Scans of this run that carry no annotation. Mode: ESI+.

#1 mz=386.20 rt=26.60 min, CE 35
strong (>30%): 162.1407 166.0399 269.1750 339.7335 374.3447
medium (5-30%): 221.2076 259.1172

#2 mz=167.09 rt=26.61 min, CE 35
strong (>30%): 120.9793
medium (5-30%): 120.0891 149.9839

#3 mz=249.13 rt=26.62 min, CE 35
strong (>30%): 149.9827
medium (5-30%): 103.9068 172.9645 200.8196 203.0844 231.0497

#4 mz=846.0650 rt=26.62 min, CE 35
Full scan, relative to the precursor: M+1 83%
strong (>30%): 294.2358 615.7917 628.3143 681.0080 708.4859 748.1017 783.2764 802.2409 809.9431 820.0264 828.4820
medium (5-30%): 461.2692 525.6382 613.8691 637.4995 680.0971 752.1552 827.8609

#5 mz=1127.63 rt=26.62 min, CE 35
strong (>30%): 532.6609 1090.3901
medium (5-30%): 688.1257 1070.9757

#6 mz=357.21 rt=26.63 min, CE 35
strong (>30%): 211.0594 244.1376
medium (5-30%): 147.0028 183.1040 333.9803 340.2134
weak (<5%): 130.0724 338.7104 345.9616

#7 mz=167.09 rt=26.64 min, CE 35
strong (>30%): 120.9373
medium (5-30%): 119.9561 149.9487

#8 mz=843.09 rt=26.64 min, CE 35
strong (>30%): 640.8849 678.2067 711.3271
medium (5-30%): 325.9779 500.7863 798.7087

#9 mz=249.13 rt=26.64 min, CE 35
strong (>30%): 149.9349 230.9909
medium (5-30%): 172.9187 201.1823 203.0865
weak (<5%): 103.9645

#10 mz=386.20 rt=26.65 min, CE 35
strong (>30%): 166.0469 221.0670 368.2999 379.8922
medium (5-30%): 185.2125 202.1583 219.8358 225.0681 253.2000 299.1405 305.2815 311.2452 322.1053 325.6579 342.0193 343.1339 367.6792 375.7368 378.1208
weak (<5%): 175.1310 203.0915 241.1534

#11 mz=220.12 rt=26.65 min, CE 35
strong (>30%): 202.1027
medium (5-30%): 89.8917 174.1611 184.0714

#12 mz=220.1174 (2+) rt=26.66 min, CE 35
strong (>30%): 202.1191
medium (5-30%): 89.8705 174.1187 184.0808

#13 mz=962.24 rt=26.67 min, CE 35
strong (>30%): 554.4553 769.0200 912.9324 943.2853
medium (5-30%): 428.0843

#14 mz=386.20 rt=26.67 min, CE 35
strong (>30%): 165.9541 220.2044 221.2263 359.6760 363.3522 368.2317
medium (5-30%): 158.8746 167.9463 210.1835 279.0763 340.2593 345.1028 376.8907
weak (<5%): 288.2710 370.9392

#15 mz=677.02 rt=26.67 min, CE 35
strong (>30%): 344.1896 543.2805 627.0828 645.2571 658.3752 659.3989
medium (5-30%): 356.0261 399.2892 409.4184 443.3206 511.1948 512.1271 514.5195 526.0594 542.5182 555.4116 561.3132 581.8472 587.2480 599.0655 650.0609 660.9066

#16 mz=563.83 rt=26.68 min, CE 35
strong (>30%): 490.5932 517.1853 531.7675 550.2997
medium (5-30%): 304.1213 334.9108 374.0634 381.9240 383.2397 395.4777 398.0779 435.4039 448.6610 451.3144 519.3260 526.6940 533.9184 543.4409 544.8568 545.4805
weak (<5%): 287.0380 496.3792

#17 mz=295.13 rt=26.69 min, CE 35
strong (>30%): 120.0411 147.9949 277.1792
medium (5-30%): 249.2028 259.9204
weak (<5%): 84.0822 277.9918

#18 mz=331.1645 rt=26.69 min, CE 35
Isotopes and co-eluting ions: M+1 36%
strong (>30%): 166.0366 313.1599
medium (5-30%): 252.9799 299.3194 308.8141 314.1658 319.8193 322.1188
weak (<5%): 267.0451 284.6957

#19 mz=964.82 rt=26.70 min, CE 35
strong (>30%): 751.9731

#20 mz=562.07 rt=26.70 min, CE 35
strong (>30%): 543.5261
medium (5-30%): 257.9427 285.1817 328.2895 446.4005 456.3514 472.7409 479.0832 517.2148 529.4517 540.4548 544.4102 552.9722 553.8211
weak (<5%): 367.2113 556.5320

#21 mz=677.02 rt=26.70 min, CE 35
strong (>30%): 526.4749 543.4500 561.5056 618.4090 657.3182 658.6260
medium (5-30%): 243.9233 355.7343 444.2271 474.1426 483.1536 508.7058 545.2018 562.2763 579.2591 612.3732 625.7493 660.0297
weak (<5%): 397.1793 511.9735

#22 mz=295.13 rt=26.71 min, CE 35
strong (>30%): 120.0047 147.9605 277.0877
medium (5-30%): 130.0386 249.2104 259.9056 273.7913 286.0649
weak (<5%): 231.0899 277.9203

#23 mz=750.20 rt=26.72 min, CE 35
strong (>30%): 517.5867 655.4271

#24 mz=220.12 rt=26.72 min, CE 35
strong (>30%): 202.0666
medium (5-30%): 89.9323 184.0654
weak (<5%): 173.8817

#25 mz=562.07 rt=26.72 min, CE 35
strong (>30%): 456.2584 459.2548 518.5253 530.0472 542.2854 543.5032
medium (5-30%): 227.0962 315.3250 325.1658 396.1129 414.3019 425.7087 490.0287 499.0012 544.4275
weak (<5%): 235.0464

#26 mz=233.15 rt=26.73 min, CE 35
strong (>30%): 187.1351 215.1062
medium (5-30%): 132.0889 191.7924

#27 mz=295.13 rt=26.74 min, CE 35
strong (>30%): 119.8955 147.9728 277.0750
medium (5-30%): 129.9680 249.1759 260.0208 285.9213
weak (<5%): 283.8684

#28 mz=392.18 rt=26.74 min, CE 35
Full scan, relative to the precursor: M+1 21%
strong (>30%): 166.0686 227.0625
medium (5-30%): 120.0589
weak (<5%): 209.0460 345.9062 354.1866 374.0642

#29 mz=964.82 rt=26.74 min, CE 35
strong (>30%): 392.1837 558.4482 701.9016 705.1546 799.2193 849.7331
medium (5-30%): 516.2910

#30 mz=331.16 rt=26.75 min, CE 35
strong (>30%): 165.9795 211.9666 252.8414 256.0409 273.8812 313.2433
medium (5-30%): 125.8949 126.8890 202.1348 233.1270 235.2101

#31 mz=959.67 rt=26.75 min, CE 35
strong (>30%): 615.3759 636.2334 721.7989 765.4711 916.1124
medium (5-30%): 299.1044 794.0336 861.3230

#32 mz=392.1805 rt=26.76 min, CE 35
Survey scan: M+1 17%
strong (>30%): 166.1799 227.0476 383.3694
medium (5-30%): 119.8993 245.0617 278.8772 335.9391 349.0186 357.0739
weak (<5%): 254.8311

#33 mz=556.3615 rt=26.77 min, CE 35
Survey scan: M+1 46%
strong (>30%): 423.9725 512.0288 539.5451
medium (5-30%): 391.1057

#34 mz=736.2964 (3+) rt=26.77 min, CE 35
strong (>30%): 1827.1171 1947.9503 1961.4280 1975.9705 1983.1669 1984.7233 1990.4960 1993.1222 1998.8987
medium (5-30%): 789.1634 982.1477 1719.6857 1895.9064 1911.4822 1912.8817 1939.0056 1951.5875 1954.1498 1967.5940 1988.2379 1991.8719 1999.8485

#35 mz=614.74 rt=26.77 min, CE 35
strong (>30%): 563.3565 595.8854
medium (5-30%): 311.0325 355.1256 412.3602 414.4042 456.8554 484.1719 485.5460 487.0796 500.0134 570.5505 578.1792 585.3560 588.4716 590.9302 598.4506 604.9144
weak (<5%): 381.3583

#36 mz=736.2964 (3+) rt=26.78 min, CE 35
strong (>30%): 1975.2675 1985.7916 1986.6708 1988.4027
medium (5-30%): 789.1412 917.7642 982.1823 1859.8529 1884.3085 1885.7917 1939.0206 1942.8323 1950.4183 1958.2970 1960.0502 1961.8434 1969.9445 1974.4709 1981.2854 1989.5822 1993.2325 1997.4918

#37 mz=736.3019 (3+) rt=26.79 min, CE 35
strong (>30%): 1948.5359 1951.0634 1990.8666 1999.6027
medium (5-30%): 789.0098 789.6160 982.1851 1872.6814 1881.8495 1883.1412 1904.2678 1921.5265 1928.3676 1946.5741 1952.6765 1955.7820 1957.1805 1968.9469 1973.3519 1982.0173 1984.6842 1996.1599

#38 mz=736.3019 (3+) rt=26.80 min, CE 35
strong (>30%): 1855.6764 1932.6013 1948.1471 1960.6052 1963.9164 1973.4965 1987.0886 1989.1512 1991.4562 1993.1194
medium (5-30%): 789.1069 1891.4768 1918.3544 1924.8362 1930.9611 1962.1451 1964.7196 1966.8573 1972.4030 1975.5056 1981.6467 1998.7913

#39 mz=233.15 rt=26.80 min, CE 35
strong (>30%): 187.0872 215.1057
medium (5-30%): 131.8762 191.9367

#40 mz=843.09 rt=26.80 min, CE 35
strong (>30%): 637.3318 715.5042 749.0449 787.7481
medium (5-30%): 441.5114 548.3583 582.3018 583.1239 629.7363 678.1403 817.2835

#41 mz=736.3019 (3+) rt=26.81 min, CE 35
strong (>30%): 789.1121 1858.4396 1935.4645 1944.8610 1946.7091 1976.6229 1988.8031
medium (5-30%): 790.0980 853.2525 918.2639 982.4660 983.3605 1861.0350 1907.2743 1950.3690 1951.8575 1961.8578 1964.6029 1978.7546 1981.8737 1997.4454 1998.8256

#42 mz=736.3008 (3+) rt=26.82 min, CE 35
strong (>30%): 1938.9357 1957.0619 1988.7242
medium (5-30%): 982.0328 1821.2235 1822.6218 1841.2238 1910.4320 1933.8030 1934.4163 1966.2743 1967.8529 1969.3583 1970.1576 1973.1508 1980.5559 1981.8870 1984.8065 1990.6495 1992.6925 1993.5116 1994.6833

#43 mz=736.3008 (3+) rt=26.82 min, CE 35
strong (>30%): 789.2842 1937.8832 1946.6912 1971.3591 1984.9303 1991.6687
medium (5-30%): 844.7443 853.5587 918.1467 982.4394 1825.8041 1894.3308 1900.0939 1918.6083 1928.1228 1936.8456 1965.6301 1979.1669 1983.9086 1986.9686 1994.6604 1996.7865

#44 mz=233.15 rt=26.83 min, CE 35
strong (>30%): 187.1220 215.0104
medium (5-30%): 132.0985
weak (<5%): 191.8304

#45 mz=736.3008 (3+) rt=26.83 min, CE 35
strong (>30%): 1995.5627
medium (5-30%): 789.2908 1911.9222 1923.4625 1934.5831 1948.9778 1954.8009 1965.6481 1966.7684 1982.1443 1989.0504 1991.3693 1993.1517
weak (<5%): 917.7049 982.2739 1868.6832 1902.1620 1914.5760 1958.6862 1969.5702 1994.6917 1996.2990

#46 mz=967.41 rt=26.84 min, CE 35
strong (>30%): 305.9734 931.4287

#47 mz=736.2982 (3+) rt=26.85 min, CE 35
strong (>30%): 789.2482 1967.7950 1979.5721
medium (5-30%): 724.6752 790.2120 853.1566 917.7719 973.5171 982.3930 983.1805 1729.6223 1897.4501 1900.0743 1946.9003 1957.8792 1967.0217 1973.4983 1977.2576 1982.8307 1989.5450 1993.9635 1996.2151

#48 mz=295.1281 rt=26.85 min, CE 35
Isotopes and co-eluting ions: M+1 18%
strong (>30%): 119.8441 121.0062 148.1286 149.0300 250.1388 273.1859 278.1570
medium (5-30%): 130.9147 184.9015 249.1854 261.1608
weak (<5%): 114.0743 130.0231 251.1439 273.8618 279.0940

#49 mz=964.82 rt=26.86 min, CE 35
strong (>30%): 767.1354 917.8840

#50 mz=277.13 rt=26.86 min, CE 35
strong (>30%): 231.1454 259.1537
medium (5-30%): 110.0001 137.8987 191.9544 215.2023
weak (<5%): 267.8782

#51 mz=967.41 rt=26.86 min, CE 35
strong (>30%): 635.1429 801.7595 869.1927
medium (5-30%): 834.4678

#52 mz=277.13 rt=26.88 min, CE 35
strong (>30%): 231.1880 259.0836
medium (5-30%): 109.9860 156.0594 192.0633 215.1228
weak (<5%): 235.1203

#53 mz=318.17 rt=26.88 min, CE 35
strong (>30%): 229.0553
medium (5-30%): 300.1921
weak (<5%): 201.2450

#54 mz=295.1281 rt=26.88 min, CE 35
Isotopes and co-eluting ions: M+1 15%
strong (>30%): 119.9334 121.0367 147.9505 149.0334 278.1763
medium (5-30%): 129.9829 249.2360 250.2030 261.1637 273.2548 277.3312
weak (<5%): 279.2900 286.7707 287.8239 290.3057

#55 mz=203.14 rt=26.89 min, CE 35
strong (>30%): 131.9287 156.9812 185.0174

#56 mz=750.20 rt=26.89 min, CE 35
strong (>30%): 585.5958 613.3898 685.5891 723.8863 730.2951 741.4341
medium (5-30%): 375.9927 626.5788 645.3610 703.9223 729.3673 731.8157

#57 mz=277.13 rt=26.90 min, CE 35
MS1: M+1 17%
strong (>30%): 231.0745 259.1443
medium (5-30%): 110.0206 156.0825 192.0759 215.1710
weak (<5%): 137.8756 210.0918

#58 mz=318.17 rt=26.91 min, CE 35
strong (>30%): 229.0478
medium (5-30%): 300.0869

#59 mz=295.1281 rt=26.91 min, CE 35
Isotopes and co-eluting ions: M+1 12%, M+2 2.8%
strong (>30%): 120.0384 147.9502 277.0693 278.1990
medium (5-30%): 121.0303 129.9111 148.9550 249.2171 250.2086 260.3225 261.0927 287.1434
weak (<5%): 131.0588 264.2452 279.1379

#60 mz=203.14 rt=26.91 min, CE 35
strong (>30%): 131.9752 157.0524 184.9886

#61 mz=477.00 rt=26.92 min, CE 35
strong (>30%): 232.2131 427.3799 433.0297 468.4323
medium (5-30%): 226.2533 233.1929 245.2682 297.0882 340.0580 347.3012 360.1666 363.7225 419.0176 433.9177 436.9209 438.8063 439.4847 454.3979 458.2469 460.2721 463.3837 465.8663

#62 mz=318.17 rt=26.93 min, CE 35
strong (>30%): 229.0598
medium (5-30%): 300.0369
weak (<5%): 201.1521

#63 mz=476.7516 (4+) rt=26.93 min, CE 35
strong (>30%): 558.5838
medium (5-30%): 232.1747 427.5491 549.4565 552.7812 563.6980 591.3918 1845.5706 1858.1002 1907.3079
weak (<5%): 426.8488 432.7525 527.5389 536.6342 540.8713 559.5090 729.0844 793.8304

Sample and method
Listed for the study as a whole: food metagenome, blank sample
Acquired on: LTQ-FT (Thermo Fisher Scientific)
Sample: food: Pork hum; organism: food metagenome
Project: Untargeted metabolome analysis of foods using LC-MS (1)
